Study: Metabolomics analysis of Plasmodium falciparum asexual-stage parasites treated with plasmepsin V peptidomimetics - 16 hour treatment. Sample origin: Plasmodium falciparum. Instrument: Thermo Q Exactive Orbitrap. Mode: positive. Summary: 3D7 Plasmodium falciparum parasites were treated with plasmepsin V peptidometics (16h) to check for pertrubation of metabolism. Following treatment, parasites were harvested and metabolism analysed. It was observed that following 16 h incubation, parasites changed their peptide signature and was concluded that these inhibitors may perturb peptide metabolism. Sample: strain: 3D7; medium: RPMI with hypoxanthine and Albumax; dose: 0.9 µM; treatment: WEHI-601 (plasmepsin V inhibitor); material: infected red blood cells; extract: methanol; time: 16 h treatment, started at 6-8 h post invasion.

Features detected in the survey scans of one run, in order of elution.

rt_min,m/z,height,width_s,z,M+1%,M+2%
28.96,227.138,4.4e4,3,-,-,-
28.98,717.329,3.3e4,17,-,-,-
28.99,979.764,4.4e4,11,-,-,-
28.99,435.855,4.2e4,5,-,-,-
28.99,790.319,3.6e4,5,-,-,-
28.99,138.055,3.3e4,12,-,-,-
29.03,132.964,3.6e4,36,-,-,-
29.06,698.790,4.5e4,22,-,-,-
29.07,340.293,3.4e4,17,-,-,-
29.09,1105.737,4.3e4,12,-,-,-
29.11,1178.731,3.9e4,20,-,-,-
29.11,205.086,3.3e4,14,-,-,-
29.12,239.127,4.0e4,9,-,-,-
29.17,435.854,5.0e4,11,-,-,-
29.17,227.151,4.8e4,32,-,-,-
29.19,195.065,3.3e4,5,-,-,-
29.24,251.164,6.8e4,23,-,-,-
29.24,227.212,4.2e4,8,-,-,-
29.24,539.847,4.2e4,5,-,-,-
29.24,453.448,3.5e4,10,-,-,-
29.27,413.288,4.4e4,22,2,51,-
29.27,622.356,3.4e4,6,-,-,-
29.29,979.767,4.4e4,19,-,-,-
29.32,227.137,4.2e4,12,-,-,-
29.35,230.139,3.4e4,25,-,-,-
29.38,453.410,5.7e4,21,-,-,-
29.38,342.265,4.4e4,10,-,-,-
29.38,340.315,3.4e4,18,-,-,-
29.40,340.191,5.7e4,9,-,-,-
29.40,453.238,4.0e4,11,-,-,-
29.47,495.882,6.3e4,7,-,-,-
29.47,927.285,4.7e4,5,-,-,-
29.47,422.891,4.2e4,24,-,-,-
29.47,475.873,4.1e4,9,-,-,-
29.47,1189.717,3.5e4,17,-,-,-
29.47,453.892,3.4e4,4,-,-,-
29.48,717.829,4.6e4,46,-,-,-
29.50,748.328,3.9e4,19,2,90,-
29.51,517.865,4.4e4,25,-,-,-
29.53,530.829,4.7e4,35,-,-,-
29.55,780.799,4.0e4,21,-,-,-
29.56,760.791,3.6e4,24,-,-,-
29.58,163.133,3.8e4,7,-,-,-
29.58,592.833,3.8e4,40,-,-,-
29.60,340.203,3.8e4,73,-,-,-
29.65,453.410,4.7e4,6,-,-,-
29.65,1105.739,4.5e4,12,-,-,-
29.65,696.817,4.2e4,11,-,-,-
29.66,948.767,5.6e4,7,-,-,-
29.66,360.892,3.2e4,15,-,-,-
29.68,1074.736,4.6e4,18,-,-,-
29.69,225.196,8.7e4,40,-,-,-
29.71,453.892,4.1e4,12,-,-,-
29.71,1083.754,3.7e4,25,-,-,-
29.71,269.194,3.3e4,9,-,-,-
29.71,183.065,3.3e4,12,-,-,-
29.73,1032.748,3.5e4,13,-,-,-
29.74,475.873,4.3e4,15,-,-,-
29.74,371.882,3.4e4,6,-,-,-
29.74,633.849,3.2e4,6,-,-,-
29.76,340.191,4.7e4,6,-,-,-
29.78,1063.747,4.6e4,15,-,-,-
29.78,340.327,4.2e4,8,-,-,-
29.79,1116.734,3.5e4,12,-,-,-
29.79,916.293,3.3e4,5,2,86,-
29.81,453.409,5.9e4,20,-,-,-
29.82,227.152,4.0e4,35,-,-,-
29.84,112.087,3.5e4,33,-,-,-
29.84,759.820,3.3e4,5,-,-,-
29.86,696.817,4.4e4,20,-,-,-
29.87,340.338,6.1e4,12,-,-,-
29.87,816.702,4.8e4,65,-,-,-
29.87,453.464,4.7e4,6,-,-,-
29.87,227.138,3.9e4,13,-,-,-
29.87,453.239,3.9e4,13,-,-,-
29.91,592.832,3.5e4,8,-,-,-
29.91,665.818,3.5e4,23,-,-,-
29.92,623.828,4.2e4,18,-,-,-
29.96,675.336,4.3e4,15,-,-,-
29.96,717.329,3.9e4,14,2,130,-
29.97,937.774,7.4e4,43,-,-,-
29.97,612.836,4.5e4,8,-,-,-
29.97,454.847,3.8e4,9,-,-,-
30.02,801.310,4.6e4,13,-,-,-
30.02,1083.754,3.3e4,9,-,-,-
30.04,1021.756,6.1e4,9,-,-,-
30.04,1147.731,4.4e4,15,-,-,-
30.07,581.837,3.8e4,16,-,-,-
30.15,340.190,4.9e4,10,2,48,-
30.15,453.232,4.1e4,7,-,-,-
30.22,340.302,6.8e4,61,-,-,-
30.25,1158.718,3.6e4,10,-,-,-
30.26,360.891,4.5e4,7,-,-,-
30.26,874.301,3.4e4,9,-,-,-
30.28,280.162,3.7e4,15,-,-,-
30.28,112.087,3.5e4,7,-,-,-
30.30,340.326,4.5e4,12,-,-,-
30.30,340.181,4.0e4,8,-,-,-
30.30,173.080,4.0e4,13,-,-,-
30.30,453.395,3.7e4,9,-,-,-
